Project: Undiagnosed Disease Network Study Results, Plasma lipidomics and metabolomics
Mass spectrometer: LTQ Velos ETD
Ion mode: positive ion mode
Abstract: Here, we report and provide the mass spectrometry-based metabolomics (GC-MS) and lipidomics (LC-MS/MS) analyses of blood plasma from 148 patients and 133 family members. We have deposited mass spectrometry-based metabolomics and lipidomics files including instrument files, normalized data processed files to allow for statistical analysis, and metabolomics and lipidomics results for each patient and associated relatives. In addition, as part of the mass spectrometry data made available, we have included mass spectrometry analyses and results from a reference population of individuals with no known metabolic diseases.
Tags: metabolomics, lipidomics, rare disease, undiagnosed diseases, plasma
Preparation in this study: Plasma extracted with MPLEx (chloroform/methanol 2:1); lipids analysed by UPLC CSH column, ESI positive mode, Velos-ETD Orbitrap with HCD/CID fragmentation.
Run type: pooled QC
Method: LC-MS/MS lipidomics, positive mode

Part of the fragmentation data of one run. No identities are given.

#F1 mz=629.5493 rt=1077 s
ProductMz	int
163.1286	12
175.1234	10
267.1924	17
271.1768	17
289.1809	32
327.2384	11
341.2696	19
345.2473	100
555.5139	14
629.5567	86

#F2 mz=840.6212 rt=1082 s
ProductMz	int
184.0847	10
560.1897	6
655.6354	9
720.5240	11
766.7104	12
780.5632	16
781.5922	30
782.6199	100
808.5930	14
823.6997	6

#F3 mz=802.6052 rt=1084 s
ProductMz	int
124.9992	5
146.9818	27
184.0732	100
185.0776	11
444.2212	5
454.0415	5
597.4824	6
599.5540	5
619.4669	43
720.4567	56

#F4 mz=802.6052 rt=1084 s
ProductMz	int
619.5159	4
720.4835	11
743.5007	23
744.5416	100

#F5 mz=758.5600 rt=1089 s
ProductMz	int
184.0073	100
185.0326	27
186.0144	11

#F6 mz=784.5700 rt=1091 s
ProductMz	int
184.0259	100
185.0287	19
186.0224	5
784.5587	13

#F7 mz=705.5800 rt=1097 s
ProductMz	int
184.0717	100
185.0937	27
186.0877	8
686.5668	3
687.7459	11

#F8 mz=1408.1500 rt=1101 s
ProductMz	int
686.6186	3
703.5939	86
704.5728	100
705.5567	19
717.5613	3
718.5919	5
886.6654	58
887.6461	81
888.6205	19

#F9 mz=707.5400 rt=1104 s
ProductMz	int
184.0172	100
185.0208	21
186.1229	10
689.6074	4

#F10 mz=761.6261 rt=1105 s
ProductMz	int
184.0034	79
283.0138	9
431.2678	10
462.7889	9
578.6096	10
621.9084	10
634.0605	19
703.6203	36
719.6585	9
743.4387	100

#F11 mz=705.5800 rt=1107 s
ProductMz	int
124.9997	4
184.0732	100
185.0768	27
186.0776	11

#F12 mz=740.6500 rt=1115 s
ProductMz	int
184.0104	100
185.0173	26
186.0278	8
599.4935	6
710.7992	5
722.6462	16

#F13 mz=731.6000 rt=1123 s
ProductMz	int
184.1044	100
185.0983	22
186.2222	9
237.1697	5
238.2461	3
681.4174	5
682.3123	44
683.2645	3
713.7114	13

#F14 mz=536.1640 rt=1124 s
ProductMz	int
149.0449	64
167.0555	12
221.0845	15
281.0510	100
299.0616	98
326.9657	12
341.0181	15
344.9762	27
359.0284	15
415.0365	50

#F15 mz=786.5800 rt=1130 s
ProductMz	int
184.0647	100
185.0480	45
186.0780	43
187.0952	7
645.6155	10
743.5403	18

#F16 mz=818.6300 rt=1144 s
ProductMz	int
184.1053	12
759.7467	21
760.6110	100
780.5060	10
781.6862	5

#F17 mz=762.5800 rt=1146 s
ProductMz	int
124.9997	4
184.0732	100
185.0769	44
186.0777	49
187.0811	10

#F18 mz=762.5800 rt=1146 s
ProductMz	int
184.0135	100
185.0119	52
186.0287	55
187.0172	12

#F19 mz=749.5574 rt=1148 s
ProductMz	int
184.0303	100
184.9468	21
359.2332	26
361.3003	16
389.3572	16
390.2213	86
391.3159	96
481.2093	24
625.4786	28
731.6476	37

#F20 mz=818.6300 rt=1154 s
ProductMz	int
184.0267	100
478.4272	3
635.6774	4
677.4760	6
759.4954	30
760.5519	79
780.6055	12
781.4374	5

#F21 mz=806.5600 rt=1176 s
ProductMz	int
146.9818	43
184.0733	6
601.5187	25
623.5008	100
747.4938	58
806.5676	33

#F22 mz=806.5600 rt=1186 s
ProductMz	int
146.9818	47
184.0733	12
601.5187	26
623.5007	100
747.4937	45
806.5677	23

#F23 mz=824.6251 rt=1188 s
ProductMz	int
183.9760	7
544.3254	17
570.4987	4
765.4134	59
766.5527	100
792.7160	6
824.6252	4

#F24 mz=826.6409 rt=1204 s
ProductMz	int
184.0859	11
462.4518	3
463.2880	6
613.6508	3
627.9615	3
767.5170	30
768.5771	100
794.6439	8
808.5460	7

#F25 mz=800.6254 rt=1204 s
ProductMz	int
184.1010	12
520.4731	11
742.6152	100
768.7584	4

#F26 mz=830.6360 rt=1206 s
ProductMz	int
146.9815	16
184.0733	100
185.0769	11
190.9641	5
445.2618	6
449.5403	5
503.7905	6
647.5629	61
771.5570	15
806.9130	5

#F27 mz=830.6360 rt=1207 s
ProductMz	int
184.0694	7
504.4233	6
647.6237	13
770.6987	5
771.5718	100
772.6208	56
812.7767	5

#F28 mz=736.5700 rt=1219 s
ProductMz	int
124.9998	3
184.0734	100
185.0770	24
186.0777	10

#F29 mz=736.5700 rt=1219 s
ProductMz	int
184.0288	100
185.0207	27
186.0684	10

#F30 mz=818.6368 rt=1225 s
ProductMz	int
184.0009	19
759.5480	18
760.6048	100
